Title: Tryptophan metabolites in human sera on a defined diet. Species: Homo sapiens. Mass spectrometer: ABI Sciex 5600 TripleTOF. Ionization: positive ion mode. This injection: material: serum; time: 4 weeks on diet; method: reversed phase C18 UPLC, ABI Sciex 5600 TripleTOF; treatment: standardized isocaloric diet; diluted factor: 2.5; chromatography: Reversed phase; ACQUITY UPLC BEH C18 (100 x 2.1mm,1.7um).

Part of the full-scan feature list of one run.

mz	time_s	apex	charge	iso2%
107.095	683	3.3e2	-	-
140.083	683	3.2e2	-	-
339.310	683	3.2e2	-	-
227.157	683	2.9e2	-	-
384.347	683	2.1e2	-	-
382.269	683	2.0e2	-	-
267.189	683	2.0e2	-	-
218.135	683	2.0e2	-	-
169.104	683	1.9e2	-	-
335.276	683	1.9e2	-	-
141.106	683	1.8e2	-	-
165.108	683	1.7e2	-	-
169.140	683	1.6e2	-	-
210.137	683	1.5e2	-	-
140.107	683	1.5e2	-	-
268.136	683	1.4e2	-	-
208.155	683	1.1e2	-	-
262.890	683	1.1e2	-	-
165.143	683	1.1e2	-	-
225.986	683	1.1e2	-	-
144.116	683	1.1e2	-	-
191.127	683	8.9e1	-	-
373.321	685	1.2e3	-	-
355.307	685	1.2e3	1	-
124.976	685	9.7e2	-	-
433.334	685	4.8e2	1	-
348.259	685	4.1e2	-	-
269.207	685	3.5e2	-	-
130.063	685	2.8e2	-	-
367.317	685	2.0e2	-	-
234.118	685	1.7e2	-	-
138.992	685	1.5e2	-	-
252.190	685	1.1e2	-	-
215.206	685	1.0e2	-	-
110.019	685	8.6e1	-	-
161.029	688	2.8e2	-	-
99.957	688	1.8e2	-	-
123.110	688	1.6e2	-	-
234.009	688	1.5e2	-	-
230.275	690	3.0e2	-	-
84.003	690	2.8e2	-	-
214.113	690	2.4e2	-	-
287.220	690	1.6e2	-	-
335.225	690	1.1e2	-	-
91.513	690	9.4e1	-	-
485.302	692	1.0e3	-	-
445.303	692	9.1e2	-	-
387.286	692	4.4e2	-	-
427.289	692	4.2e2	-	-
392.339	692	3.7e2	-	-
350.299	692	2.7e2	-	-
359.251	692	2.6e2	-	-
179.125	692	2.2e2	-	-
156.982	692	2.1e2	-	-
257.277	692	2.1e2	-	-
140.002	692	2.0e2	-	-
355.117	692	2.0e2	-	-
209.107	692	2.0e2	-	-
203.075	692	1.6e2	-	-
195.140	692	1.4e2	-	-
382.327	692	1.3e2	-	-
125.976	692	1.3e2	-	-
127.973	692	1.1e2	-	-
367.221	692	1.0e2	-	-
84.952	692	8.8e1	-	-
55.011	695	4.1e2	-	-
100.965	695	3.7e2	-	-
69.998	695	3.5e2	-	-
97.963	695	2.7e2	-	-
69.049	695	2.4e2	-	-
393.348	695	2.0e2	-	-
222.173	695	1.8e2	-	-
301.182	695	1.5e2	-	-
94.073	695	1.4e2	-	-
84.051	695	1.3e2	-	-
155.018	695	1.2e2	-	-
464.347	697	7.0e2	-	-
97.974	697	4.9e2	-	-
297.204	697	4.8e2	-	-
403.282	697	4.1e2	-	-
281.207	697	4.0e2	-	-
114.102	697	3.6e2	-	-
109.111	697	3.3e2	-	-
172.995	697	3.1e2	-	-
323.187	697	3.1e2	-	-
292.262	697	2.5e2	-	-
206.111	697	2.1e2	-	-
401.304	697	2.0e2	-	-
263.191	697	1.9e2	-	-
147.130	697	1.9e2	-	-
129.081	697	1.6e2	-	-
102.100	697	1.3e2	-	-
302.178	697	1.3e2	-	-
119.097	697	1.1e2	-	-
310.276	699	1.1e3	1	-
365.250	699	5.9e2	-	-
366.270	699	5.0e2	-	-
367.266	699	2.9e2	-	-
355.152	699	1.7e2	-	-
383.291	699	1.5e2	-	-
